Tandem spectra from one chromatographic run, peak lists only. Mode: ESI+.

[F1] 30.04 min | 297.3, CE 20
{"data": [[69.1, 100]]}

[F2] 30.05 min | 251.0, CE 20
{"data": [[197.0, 52], [224.0, 100], [242.0, 53], [251.0, 33]]}

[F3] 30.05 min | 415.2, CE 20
{"data": [[119.1, 100]]}

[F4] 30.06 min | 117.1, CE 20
{"data": [[72.1, 100]]}

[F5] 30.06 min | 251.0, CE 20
{"data": [[197.0, 41], [224.0, 85], [242.0, 100], [251.0, 41]]}

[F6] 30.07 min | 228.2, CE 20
{"data": [[67.1, 48], [81.1, 61], [83.1, 31], [95.1, 100], [97.1, 33], [109.1, 36]]}

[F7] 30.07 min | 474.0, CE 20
{"data": [[474.0, 100]]}

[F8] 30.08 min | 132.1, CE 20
{"data": [[73.1, 100], [86.1, 56]]}

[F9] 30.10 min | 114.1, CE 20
{"data": [[114.1, 100]]}

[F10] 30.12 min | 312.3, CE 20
{"data": [[91.1, 100], [95.1, 51], [279.2, 39], [297.3, 32]]}

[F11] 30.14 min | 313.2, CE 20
{"data": [[81.1, 36], [91.1, 100], [95.1, 41], [149.0, 37], [279.2, 54], [297.3, 53]]}

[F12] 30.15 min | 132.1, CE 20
{"data": [[73.1, 100], [86.1, 68]]}

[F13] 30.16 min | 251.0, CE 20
{"data": [[197.0, 68], [224.0, 100], [242.0, 70], [251.0, 63]]}

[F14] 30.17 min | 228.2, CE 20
{"data": [[67.1, 31], [69.1, 28], [81.1, 43], [83.1, 27], [95.1, 100], [109.1, 34]]}

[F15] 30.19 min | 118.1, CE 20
{"data": [[72.1, 100]]}

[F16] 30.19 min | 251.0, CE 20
{"data": [[197.0, 52], [224.0, 100], [242.0, 69], [251.0, 48]]}

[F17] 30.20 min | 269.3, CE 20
{"data": [[95.1, 18], [197.0, 19], [224.0, 58], [242.0, 45], [251.0, 100], [252.0, 30]]}

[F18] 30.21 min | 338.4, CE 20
{"data": [[90.1, 100]]}

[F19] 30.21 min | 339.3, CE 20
{"data": [[83.1, 99], [90.1, 100], [307.3, 87]]}

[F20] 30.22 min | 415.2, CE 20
{"data": [[119.1, 100]]}

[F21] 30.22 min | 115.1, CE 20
{"data": [[114.1, 100]]}

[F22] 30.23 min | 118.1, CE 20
{"data": [[72.1, 100]]}

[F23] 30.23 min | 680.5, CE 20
{"data": [[607.4, 20], [663.5, 100], [664.5, 45], [665.5, 12]]}

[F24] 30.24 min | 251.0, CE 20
{"data": [[197.0, 80], [224.0, 60], [242.0, 100]]}

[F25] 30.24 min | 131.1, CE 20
{"data": [[73.1, 87], [86.1, 100]]}

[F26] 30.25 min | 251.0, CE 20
{"data": [[197.0, 91], [224.0, 89], [242.0, 100], [251.0, 58]]}

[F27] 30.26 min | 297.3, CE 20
{"data": [[81.1, 97], [95.1, 100]]}

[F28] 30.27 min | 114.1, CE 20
{"data": [[114.1, 100], [114.1, 82]]}

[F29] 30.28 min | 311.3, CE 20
{"data": [[91.1, 100], [297.3, 41]]}

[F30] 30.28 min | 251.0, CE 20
{"data": [[197.0, 62], [224.0, 100], [242.0, 70], [251.0, 36]]}

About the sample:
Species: Homo sapiens
Mass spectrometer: Bruker Impact II QqTOF
Preparation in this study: Serum extracted with methanol and methyl tert-butyl ether, polar phase reconstituted in acetonitrile/water; HILIC (SeQuant ZIC-pHILIC) LC-MS/MS on Bruker Impact II QqTOF, data-dependent acquisition, positive mode.
Run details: material: serum; clinical group: compensated NAFLD-related cirrhosis; method: HILIC; SeQuant ZIC-pHILIC Column; Bruker Impact II QqTOF; chromatography: HILIC; SeQuant ZIC-pHILIC Column
Project: Cirrhosis-related metabolomics study
Repository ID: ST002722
